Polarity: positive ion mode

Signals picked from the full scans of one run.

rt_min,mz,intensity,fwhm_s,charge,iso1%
16.87,129.990,1.7e1,7,-,-
16.87,443.334,1.7e1,3,-,-
16.87,904.767,8.1e0,6,-,-
16.88,664.667,3.2e1,4,-,-
16.88,565.545,2.8e1,4,-,-
16.88,522.513,2.5e1,6,-,-
16.88,536.512,2.4e1,6,-,-
16.88,673.650,1.7e1,4,-,-
16.88,546.494,1.3e1,7,-,-
16.89,634.641,3.5e1,9,-,-
16.89,618.592,3.4e1,6,-,-
16.89,217.107,2.6e1,5,-,-
16.89,611.641,1.4e1,5,-,-
16.89,612.641,1.1e1,3,-,-
16.90,538.528,2.5e1,5,-,-
16.90,508.477,2.1e1,3,-,-
16.90,587.531,2.0e1,5,-,-
16.90,710.683,1.3e1,3,-,-
16.90,685.625,9.1e0,3,-,-
16.90,636.635,4.0e1,10,-,-
16.90,607.597,3.7e1,8,-,-
16.90,102.128,3.4e1,6,-,-
16.90,112.089,1.3e1,13,-,-
16.90,147.931,1.1e1,14,-,-
16.91,182.192,3.0e1,4,-,-
16.91,602.558,2.6e1,3,-,-
16.91,621.625,2.4e1,5,-,-
16.91,553.549,2.0e1,5,-,-
16.91,680.668,1.7e1,2,-,-
16.91,147.938,1.0e1,7,-,-
16.92,592.588,4.1e1,6,1,54
16.92,554.566,2.7e1,3,-,-
16.92,674.679,2.1e1,5,-,-
16.92,631.608,1.7e1,3,-,-
16.92,555.454,9.5e0,6,-,-
16.93,580.585,3.3e1,3,-,-
16.93,599.533,2.0e1,4,-,-
16.93,704.718,1.4e1,5,-,-
16.94,619.611,1.8e1,4,-,-
16.94,105.957,9.1e0,4,-,-
16.95,278.213,3.3e1,2,-,-
16.95,149.029,1.6e1,8,-,-
16.95,587.517,1.5e1,4,-,-
16.95,560.520,1.3e1,6,-,-
16.95,341.813,9.4e0,3,-,-
16.95,149.025,1.4e1,6,-,-
16.95,800.695,1.1e1,10,-,-
16.96,146.989,2.8e1,6,-,-
16.97,340.038,4.8e1,4,-,-
16.97,390.304,3.5e1,4,-,-
16.97,221.181,2.8e1,5,-,-
16.97,375.319,2.0e1,6,-,-
16.97,285.194,1.3e1,4,-,-
16.98,698.676,5.1e1,4,-,-
16.98,254.251,5.0e1,4,-,-
16.98,184.172,2.3e1,3,-,-
16.99,336.326,3.2e1,4,-,-
16.99,352.330,3.2e1,5,-,-
16.99,679.674,3.0e1,7,-,-
16.99,366.340,2.1e1,4,-,-
16.99,899.793,7.2e0,4,-,-
17.00,209.158,2.9e1,4,-,-
17.00,431.329,2.7e1,3,-,-
17.00,173.135,2.3e1,5,-,-
17.00,663.478,1.3e1,4,-,-
17.00,109.112,8.6e0,4,-,-
17.01,341.545,2.3e1,3,-,-
17.01,227.181,1.6e1,4,-,-
17.01,561.500,1.3e1,3,-,-
17.01,734.773,8.1e0,4,-,-
17.03,651.658,2.9e1,3,-,-
17.04,579.567,2.3e1,5,-,-
17.04,554.570,2.2e1,3,-,-
17.04,571.483,1.1e1,5,-,-
17.05,413.275,4.5e1,11,1,25
17.05,633.614,3.1e1,8,-,-
17.05,634.638,3.1e1,5,-,-
17.05,102.093,2.1e1,7,-,-
17.05,563.529,2.1e1,5,-,-
17.05,575.415,2.0e1,3,-,-
17.05,526.548,2.0e1,6,-,-
17.05,642.592,2.0e1,5,-,-
17.06,610.622,4.3e1,7,-,-
17.06,581.590,3.9e1,6,-,-
17.06,522.513,2.5e1,3,-,-
17.06,615.567,2.2e1,5,-,-
17.06,487.377,2.2e1,6,-,-
17.06,265.966,1.7e1,5,-,-
17.06,721.735,1.1e1,5,-,-
17.06,626.558,1.1e1,3,-,-
17.06,496.473,1.9e1,3,-,-
17.06,703.679,1.3e1,5,-,-
17.07,538.534,3.5e1,8,1,48
17.07,579.557,3.2e1,4,-,-
17.07,672.646,2.8e1,5,-,-
17.07,550.529,2.8e1,5,-,-
17.07,696.651,1.5e1,5,-,-
17.07,111.018,1.3e1,9,-,-
17.07,619.447,9.2e0,4,-,-
17.08,578.562,4.8e1,5,-,-
17.08,593.582,3.6e1,4,-,-
17.08,609.621,3.2e1,4,-,-
17.08,630.600,3.0e1,7,-,-
17.08,524.528,2.7e1,4,-,-
17.08,680.695,2.5e1,6,-,-
17.08,669.613,2.0e1,9,-,-
17.08,229.143,1.4e1,6,-,-
17.09,182.197,3.1e1,5,-,-
17.09,656.608,2.0e1,4,-,-
17.09,714.693,1.8e1,7,-,-
17.09,525.516,1.6e1,10,-,-
17.09,671.630,1.5e1,4,-,-
17.09,124.088,1.1e1,3,-,-
17.10,568.581,4.3e1,8,-,-
17.10,576.549,3.3e1,7,-,-
17.10,588.543,3.2e1,5,-,-
17.10,158.967,1.4e1,4,-,-
17.11,596.612,3.9e1,4,-,-
17.11,595.596,3.2e1,8,-,-
17.11,236.171,1.3e1,3,-,-
17.11,800.693,9.1e0,3,-,-
17.12,645.607,3.3e1,17,-,-
17.12,736.550,2.9e1,4,-,-
17.12,537.516,2.2e1,5,-,-
17.12,655.612,2.1e1,4,-,-
17.12,669.633,2.0e1,6,-,-
17.12,496.491,1.7e1,4,-,-
17.12,582.595,4.5e1,7,-,-
17.12,658.622,3.3e1,8,-,-
17.12,609.597,3.0e1,8,-,-
17.12,623.632,2.6e1,4,-,-
17.12,419.328,2.5e1,7,-,-
17.12,226.957,2.5e1,13,-,-
17.12,129.994,2.1e1,9,-,-
17.12,556.589,1.3e1,5,-,-
17.12,726.704,1.2e1,4,-,-
17.12,518.459,1.2e1,4,-,-
17.12,903.748,8.1e0,4,-,-
17.13,632.610,4.6e1,6,-,-
17.13,618.595,4.5e1,5,-,-
17.13,273.171,3.7e1,14,-,-
17.13,564.541,3.6e1,3,-,-
17.13,647.618,3.1e1,4,-,-
17.13,441.314,2.4e1,5,-,-
17.13,686.670,2.3e1,3,-,-
17.13,699.656,2.0e1,4,-,-
17.13,715.686,1.7e1,4,-,-
17.13,719.700,1.5e1,4,-,-
17.13,681.491,1.1e1,3,-,-
17.14,604.581,4.5e1,14,-,-
17.14,526.538,2.8e1,5,-,-
17.14,558.514,2.0e1,8,-,-
17.14,112.086,1.7e1,4,-,-
17.15,607.606,4.6e1,10,-,-
17.15,571.495,2.6e1,5,-,-
17.15,575.540,2.5e1,2,-,-
17.15,561.511,2.2e1,7,-,-
17.15,729.694,1.0e1,5,-,-
17.16,706.709,2.9e1,4,-,-
17.16,103.959,2.6e1,8,-,-
17.16,726.688,1.5e1,4,-,-
17.16,685.211,1.4e1,4,-,-
17.16,420.327,1.3e1,4,-,-
17.16,722.775,1.0e1,6,-,-
17.17,634.630,4.9e1,10,-,-
17.17,540.555,3.6e1,5,-,-
17.17,443.337,3.9e1,9,-,-
17.17,621.615,3.8e1,7,-,-
17.17,607.586,3.5e1,6,-,-
17.18,566.564,5.3e1,12,-,-
17.18,146.984,4.2e1,16,-,-
17.18,621.606,4.0e1,4,-,-
17.18,564.554,3.8e1,4,-,-
17.18,638.669,3.7e1,6,-,-
17.18,680.697,2.2e1,4,-,-
17.18,452.409,1.1e1,6,-,-
17.19,568.581,4.6e1,6,-,-
17.19,610.632,4.0e1,5,-,-
17.19,593.579,3.7e1,9,-,-
17.19,588.550,3.3e1,4,-,-
17.19,548.512,3.1e1,10,-,-
17.19,686.653,2.6e1,3,1,65
17.20,512.520,2.7e1,3,-,-
17.20,539.537,2.4e1,7,-,-
17.20,170.105,1.3e1,6,-,-
17.20,752.684,1.0e1,4,-,-
17.20,727.698,9.1e0,5,-,-
17.20,486.254,9.1e0,5,-,-
17.21,563.525,2.8e1,4,-,-
17.21,217.107,2.4e1,10,-,-
17.21,669.622,2.3e1,5,-,-
17.21,522.508,2.3e1,3,-,-
17.21,583.604,2.1e1,4,-,-
17.22,562.534,4.3e1,6,-,-
17.22,694.704,2.9e1,4,-,-
17.22,524.517,2.7e1,6,-,-
17.22,601.530,2.5e1,12,-,-
17.22,158.967,2.2e1,7,-,-
17.22,575.413,1.7e1,11,-,-
17.22,740.729,1.3e1,3,-,-
